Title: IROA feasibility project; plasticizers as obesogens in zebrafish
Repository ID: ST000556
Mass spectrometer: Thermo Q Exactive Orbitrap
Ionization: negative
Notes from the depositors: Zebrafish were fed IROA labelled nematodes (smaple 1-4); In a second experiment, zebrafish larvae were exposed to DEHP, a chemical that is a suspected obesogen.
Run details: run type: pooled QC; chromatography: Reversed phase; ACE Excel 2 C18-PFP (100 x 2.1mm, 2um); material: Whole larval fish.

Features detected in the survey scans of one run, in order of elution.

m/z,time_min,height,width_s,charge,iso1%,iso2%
123.020,0.05,7.0e4,1,-,-,-
125.900,0.06,8.7e4,1,-,-,-
90.009,0.06,5.3e4,1,-,-,-
94.004,0.06,4.8e4,2,-,-,-
118.993,0.06,3.6e4,2,-,-,-
165.041,0.06,1.3e5,1,-,-,-
123.902,0.06,1.3e5,1,-,-,-
116.928,0.06,1.0e5,1,-,-,-
135.971,0.06,8.0e4,1,-,-,-
149.994,0.06,7.2e4,1,-,-,-
163.929,0.06,3.8e4,1,-,-,-
121.029,0.06,1.4e5,2,-,-,-
404.845,0.06,1.1e5,1,-,-,-
248.960,0.06,8.4e4,1,-,-,-
472.835,0.06,8.2e4,1,-,-,-
248.888,0.06,6.5e4,1,-,-,-
174.865,0.06,6.0e4,1,-,-,-
140.986,0.06,5.7e4,2,-,-,-
168.876,0.06,3.9e4,1,-,-,-
130.875,0.06,3.8e4,1,-,-,-
256.920,0.06,3.5e4,1,-,-,-
316.873,0.06,3.4e4,1,-,-,-
167.871,0.06,3.1e4,1,-,-,-
257.919,0.06,2.5e4,1,-,-,-
124.886,0.06,2.0e4,1,-,-,-
89.024,0.06,1.9e4,1,-,-,-
300.903,0.06,1.9e4,1,-,-,-
250.884,0.06,1.7e4,1,-,-,-
101.940,0.06,1.6e4,1,-,-,-
179.903,0.06,1.4e4,1,-,-,-
306.868,0.07,1.3e5,1,-,-,-
482.791,0.07,1.2e5,1,-,-,-
476.776,0.07,1.2e5,1,-,-,-
152.978,0.07,1.2e5,1,-,-,-
148.919,0.07,1.2e5,2,-,-,-
376.850,0.07,1.2e5,1,-,-,-
147.939,0.07,1.1e5,1,-,-,-
203.937,0.07,1.1e5,1,-,-,-
335.861,0.07,1.1e5,1,-,-,-
92.919,0.07,1.1e5,1,-,-,-
318.798,0.07,1.0e5,1,-,-,-
333.859,0.07,9.6e4,1,-,-,-
164.957,0.07,8.2e4,3,-,-,-
178.904,0.07,7.8e4,1,-,-,-
100.953,0.07,7.8e4,1,-,-,-
324.835,0.07,7.7e4,1,-,-,-
388.874,0.07,7.7e4,1,-,-,-
194.925,0.07,7.1e4,1,-,-,-
340.834,0.07,7.0e4,1,-,-,-
280.869,0.07,6.8e4,1,-,-,-
300.832,0.07,5.7e4,1,-,-,-
386.841,0.07,5.7e4,1,-,-,-
340.855,0.07,5.4e4,1,-,-,-
212.916,0.07,5.3e4,1,-,-,-
99.949,0.07,5.0e4,1,-,-,-
134.914,0.07,4.9e4,1,-,-,-
177.900,0.07,4.6e4,1,-,-,-
90.933,0.07,4.0e4,1,-,-,-
312.858,0.07,4.0e4,1,-,-,-
133.910,0.07,3.8e4,1,-,-,-
104.929,0.07,3.7e4,1,-,-,-
78.958,0.07,3.6e4,3,-,-,-
194.906,0.07,3.5e4,1,-,-,-
185.933,0.07,3.2e4,1,-,-,-
157.931,0.07,2.9e4,1,-,-,-
230.882,0.07,2.5e4,1,-,-,-
159.947,0.07,2.4e4,1,-,-,-
378.847,0.07,2.4e4,1,-,-,-
238.915,0.07,2.2e4,1,-,-,-
118.943,0.07,2.1e4,1,-,-,-
94.916,0.07,2.1e4,1,-,-,-
125.035,0.07,1.4e5,1,-,-,-
114.020,0.07,1.2e5,1,-,-,-
111.020,0.07,1.1e5,1,-,-,-
116.035,0.07,9.5e4,1,-,-,-
98.024,0.07,9.3e4,2,-,-,-
152.046,0.07,9.1e4,1,-,-,-
123.020,0.07,9.1e4,1,-,-,-
231.932,0.07,6.2e4,3,-,-,-
238.891,0.07,5.9e4,5,-,-,-
97.040,0.07,4.8e4,5,-,-,-
95.025,0.07,4.6e4,2,-,-,-
207.931,0.07,4.4e4,1,-,-,-
155.046,0.07,4.2e4,2,-,-,-
143.046,0.07,3.7e4,1,-,-,-
126.020,0.07,3.6e4,1,-,-,-
186.933,0.07,3.6e4,1,-,-,-
318.871,0.07,3.2e4,1,-,-,-
100.933,0.07,2.4e4,1,-,-,-
145.931,0.07,2.1e4,2,-,-,-
226.928,0.07,1.9e4,2,-,-,-
176.952,0.07,1.5e4,1,-,-,-
178.884,0.08,1.4e5,2,-,-,-
144.923,0.08,1.4e5,1,-,-,-
173.926,0.08,9.6e4,1,-,-,-
99.020,0.08,8.7e4,6,-,-,-
124.028,0.08,8.7e4,1,-,-,-
75.008,0.08,8.4e4,19,-,-,-
160.918,0.08,7.9e4,1,-,-,-
129.936,0.08,6.9e4,1,-,-,-
112.004,0.08,6.8e4,6,-,-,-
102.020,0.08,6.0e4,1,-,-,-
344.880,0.08,5.7e4,1,-,-,-
86.024,0.08,4.9e4,4,-,-,-
254.884,0.08,3.3e4,1,-,-,-
231.895,0.08,3.2e4,1,-,-,-
185.913,0.08,3.2e4,1,-,-,-
155.991,0.08,3.0e4,5,-,-,-
158.847,0.08,2.9e4,2,-,-,-
109.986,0.08,2.6e4,3,-,-,-
158.009,0.08,2.1e4,2,-,-,-
99.926,0.08,2.0e4,1,-,-,-
125.873,0.08,2.0e4,2,-,-,-
231.025,0.08,1.9e4,1,-,-,-
166.833,0.08,1.7e4,2,-,-,-
168.836,0.08,1.7e4,1,-,-,-
103.920,0.08,1.6e4,1,-,-,-
171.910,0.08,8.5e4,2,-,-,-
229.915,0.08,4.8e4,2,-,-,-
305.941,0.08,1.9e4,4,-,-,-
261.951,0.08,1.9e4,2,-,-,-
155.915,0.08,1.7e4,1,-,-,-
127.998,0.08,1.5e4,1,-,-,-
100.988,0.08,4.1e4,3,-,-,-
197.807,0.09,1.3e5,4,-,-,-
195.810,0.09,1.1e5,4,-,-,-
115.999,0.09,4.6e4,15,-,-,-
207.837,0.09,3.7e4,5,-,-,-
257.819,0.09,3.7e4,4,-,-,-
199.981,0.09,3.5e4,3,-,-,-
243.896,0.09,2.1e4,2,-,-,-
115.051,0.09,3.4e4,4,-,-,-
104.954,0.10,5.1e4,15,-,-,-
205.840,0.10,4.3e4,4,-,-,-
127.998,0.10,1.8e4,1,-,-,-
201.802,0.10,1.7e4,3,-,-,-
252.907,0.10,2.0e4,5,-,-,-
103.999,0.10,2.0e4,4,-,-,-
94.924,0.10,1.6e4,3,-,-,-
199.805,0.10,6.4e4,4,-,-,-
255.822,0.10,3.3e4,5,-,-,-
209.834,0.10,1.5e4,3,-,-,-
89.074,0.11,3.6e4,3,-,-,-
146.946,0.11,8.0e4,17,-,-,-
166.924,0.11,5.8e4,11,-,-,-
92.928,0.11,2.1e4,8,-,-,-
103.014,0.12,8.1e4,31,-,-,-
136.932,0.12,3.6e4,7,-,-,-
156.895,0.12,1.5e4,4,-,-,-
154.898,0.12,2.2e4,5,-,-,-
132.030,0.12,8.3e4,21,-,-,-
80.974,0.13,6.7e4,11,-,-,-
184.970,0.13,2.2e4,12,-,-,-
92.025,0.14,1.3e5,5,-,-,-
93.007,0.14,2.6e4,7,-,-,-
190.000,0.14,2.1e4,7,-,-,-
74.961,0.14,1.5e4,1,-,-,-
138.031,0.14,6.6e4,12,-,-,-
82.971,0.14,3.1e4,9,-,-,-
149.009,0.14,3.0e4,24,-,-,-
89.075,0.14,9.6e4,1,-,-,-
201.015,0.14,2.6e4,7,-,-,-
88.899,0.15,9.2e4,1,-,-,-
211.981,0.15,3.4e4,15,-,-,-
127.999,0.15,2.3e4,6,-,-,-
198.895,0.15,1.8e4,3,-,-,-
230.899,0.15,1.8e4,3,-,-,-
100.988,0.15,4.2e4,3,-,-,-
86.007,0.16,1.7e4,3,-,-,-
182.988,0.16,1.6e4,4,-,-,-
89.011,0.17,7.5e4,1,-,-,-
92.025,0.17,1.3e5,3,-,-,-
101.007,0.17,2.8e4,15,-,-,-
128.035,0.17,2.6e4,6,-,-,-
137.981,0.18,2.5e4,7,-,-,-
97.004,0.18,2.5e4,12,-,-,-
144.945,0.18,1.9e4,1,-,-,-
120.002,0.19,1.5e4,2,-,-,-
89.076,0.20,5.9e4,2,-,-,-
100.988,0.21,4.3e4,3,-,-,-
92.025,0.23,1.0e5,2,-,-,-
100.988,0.23,4.8e4,3,-,-,-
259.875,0.24,2.9e4,2,-,-,-
89.075,0.24,1.2e5,1,-,-,-
88.899,0.24,1.1e5,1,-,-,-
128.981,0.24,6.4e4,30,-,-,-
92.025,0.25,8.2e4,8,-,-,-
219.893,0.25,1.7e4,3,-,-,-
128.010,0.25,1.5e4,1,-,-,-
170.941,0.25,3.9e4,29,-,-,-
313.945,0.26,1.5e4,1,-,-,-
156.963,0.26,2.2e4,12,-,-,-
150.962,0.27,2.2e4,13,-,-,-
174.004,0.27,2.3e4,2,-,-,-
229.963,0.27,1.5e4,2,-,-,-
112.989,0.28,2.2e4,2,-,-,-
186.002,0.28,1.6e4,3,-,-,-
89.075,0.29,1.4e5,2,-,-,-
176.936,0.29,7.5e4,33,-,-,-
88.902,0.29,4.7e4,2,-,-,-
